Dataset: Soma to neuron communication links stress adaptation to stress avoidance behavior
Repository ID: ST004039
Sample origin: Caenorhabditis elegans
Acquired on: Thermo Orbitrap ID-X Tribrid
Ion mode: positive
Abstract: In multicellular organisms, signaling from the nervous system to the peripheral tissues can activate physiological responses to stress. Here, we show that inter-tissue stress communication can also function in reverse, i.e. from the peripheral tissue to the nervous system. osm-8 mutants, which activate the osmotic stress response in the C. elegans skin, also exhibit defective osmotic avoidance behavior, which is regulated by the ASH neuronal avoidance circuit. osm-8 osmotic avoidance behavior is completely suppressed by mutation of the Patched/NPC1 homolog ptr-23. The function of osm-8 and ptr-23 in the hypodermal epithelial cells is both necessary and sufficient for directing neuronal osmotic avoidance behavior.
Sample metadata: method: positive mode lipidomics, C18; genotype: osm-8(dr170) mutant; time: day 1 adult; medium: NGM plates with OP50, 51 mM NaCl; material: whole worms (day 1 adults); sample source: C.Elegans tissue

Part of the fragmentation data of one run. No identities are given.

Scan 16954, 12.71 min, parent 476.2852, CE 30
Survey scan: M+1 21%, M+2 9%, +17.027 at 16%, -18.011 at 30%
343.742 5732
145.435 5195
92.109 4685
88.112 10000

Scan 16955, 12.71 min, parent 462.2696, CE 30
278.964 4722
264.096 5645
243.912 4873
242.960 5796
102.127 8491
88.112 10000
80.883 4646
59.060 5596

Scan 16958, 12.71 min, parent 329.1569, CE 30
316.940 9189
175.045 9478
164.036 8511
146.887 10000
88.049 9370

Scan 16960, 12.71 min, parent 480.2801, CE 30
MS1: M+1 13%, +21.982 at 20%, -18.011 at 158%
323.229 5371
145.831 5562
124.916 5278
88.112 10000
88.023 5356
59.060 5503

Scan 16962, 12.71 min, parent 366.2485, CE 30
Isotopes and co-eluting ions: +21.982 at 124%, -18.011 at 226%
321.100 8960
211.146 10000
200.912 7925
65.060 9126

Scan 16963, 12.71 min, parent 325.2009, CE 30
268.241 9116
255.725 9126
121.102 9102
97.064 9678
88.106 10000

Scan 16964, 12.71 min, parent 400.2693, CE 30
324.057 2834
119.897 2529
102.127 2822
88.112 10000
72.028 2700
65.967 2795
59.060 2773

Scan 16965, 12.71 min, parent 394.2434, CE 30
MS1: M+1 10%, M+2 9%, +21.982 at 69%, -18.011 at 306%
195.123 8003
169.047 6094
136.921 6401
88.112 10000

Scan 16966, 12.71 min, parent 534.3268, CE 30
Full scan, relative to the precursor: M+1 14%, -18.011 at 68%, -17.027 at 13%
111.081 7231
88.112 9736
69.924 7808
59.060 10000

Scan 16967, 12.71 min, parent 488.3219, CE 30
155.098 2646
116.056 2742
88.112 10000
66.930 2656
59.060 4636
52.953 2537
52.013 2546

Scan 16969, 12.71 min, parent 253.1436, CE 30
235.279 8667
201.853 8721
196.150 9121
184.151 7876
181.930 8193
152.073 8599
136.903 8154
130.851 8486
106.878 8179
92.890 7969
90.865 8794
85.118 10000
80.882 8931
74.993 8667
67.938 8833
64.019 8003
63.912 8433
63.069 7935

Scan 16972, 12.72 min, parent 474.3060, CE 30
122.279 2671
121.754 3152
101.310 2773
88.112 10000
76.384 2798
59.060 6475
53.593 2917

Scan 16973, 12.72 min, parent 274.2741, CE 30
274.274 10000
239.128 3533
193.124 2306
130.908 1732
61.929 1511

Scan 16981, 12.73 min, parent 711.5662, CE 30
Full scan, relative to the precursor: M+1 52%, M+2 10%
589.040 1642
570.546 10000
348.718 1461
289.235 1412
231.227 1827
103.020 1481

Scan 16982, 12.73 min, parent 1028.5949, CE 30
990.928 727
954.434 786
784.504 712
569.331 1433
487.221 1316
405.141 917
389.146 863
371.252 602
226.969 623
119.085 10000

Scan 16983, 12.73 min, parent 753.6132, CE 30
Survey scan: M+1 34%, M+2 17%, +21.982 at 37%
594.701 252
294.681 221
184.073 10000
164.009 248

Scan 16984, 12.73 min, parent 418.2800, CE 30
99.044 3440
97.065 5249
88.112 10000
59.060 6909

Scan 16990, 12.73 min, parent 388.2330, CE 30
267.543 1293
96.128 1401
88.112 10000
59.060 1473

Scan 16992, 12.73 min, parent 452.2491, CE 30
251.957 6196
239.149 8599
185.848 6899
121.100 6177
89.060 10000

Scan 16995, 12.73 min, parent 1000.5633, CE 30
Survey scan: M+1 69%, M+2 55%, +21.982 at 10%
815.855 1498
729.306 1880
427.253 2239
386.819 1785
380.665 1600
310.151 1584
241.943 1664
119.085 10000

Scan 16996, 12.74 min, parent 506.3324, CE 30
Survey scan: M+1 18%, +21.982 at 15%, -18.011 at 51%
156.948 3093
107.754 2991
88.112 10000
85.180 3486
59.061 3398

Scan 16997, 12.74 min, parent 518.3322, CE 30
334.394 3596
250.852 3633
88.112 10000
59.060 7822

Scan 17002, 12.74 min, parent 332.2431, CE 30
254.943 5703
137.824 4722
88.112 10000
73.079 5576

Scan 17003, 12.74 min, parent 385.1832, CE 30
225.122 4597
132.157 4675
123.042 6040
109.101 5776
109.065 6943
97.065 10000
88.112 9937
63.033 5405
59.060 5454

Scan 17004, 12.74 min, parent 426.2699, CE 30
179.047 7808
103.714 7734
98.877 7144
96.674 6870
88.112 10000
70.422 6328

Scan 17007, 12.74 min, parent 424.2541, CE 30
238.022 8809
225.122 9775
96.079 9248
88.113 9531
59.971 10000

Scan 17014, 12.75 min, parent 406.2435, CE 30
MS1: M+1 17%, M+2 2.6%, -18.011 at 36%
253.171 3479
244.315 4165
99.044 4478
88.654 3557
88.112 10000
72.492 4250

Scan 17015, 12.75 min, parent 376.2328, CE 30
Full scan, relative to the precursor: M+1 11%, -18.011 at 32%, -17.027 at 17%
337.691 2708
175.986 2866
167.996 3469
113.060 3301
99.044 3628
88.112 10000
59.060 2961

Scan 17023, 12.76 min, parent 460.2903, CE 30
286.172 3435
234.897 2864
159.066 10000
119.086 8789
102.128 3760
88.112 6401
59.060 3386

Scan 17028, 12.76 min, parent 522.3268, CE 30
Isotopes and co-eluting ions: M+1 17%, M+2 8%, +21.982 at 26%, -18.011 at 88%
435.426 5938
323.759 7266
88.112 10000
80.948 6455
59.060 9365
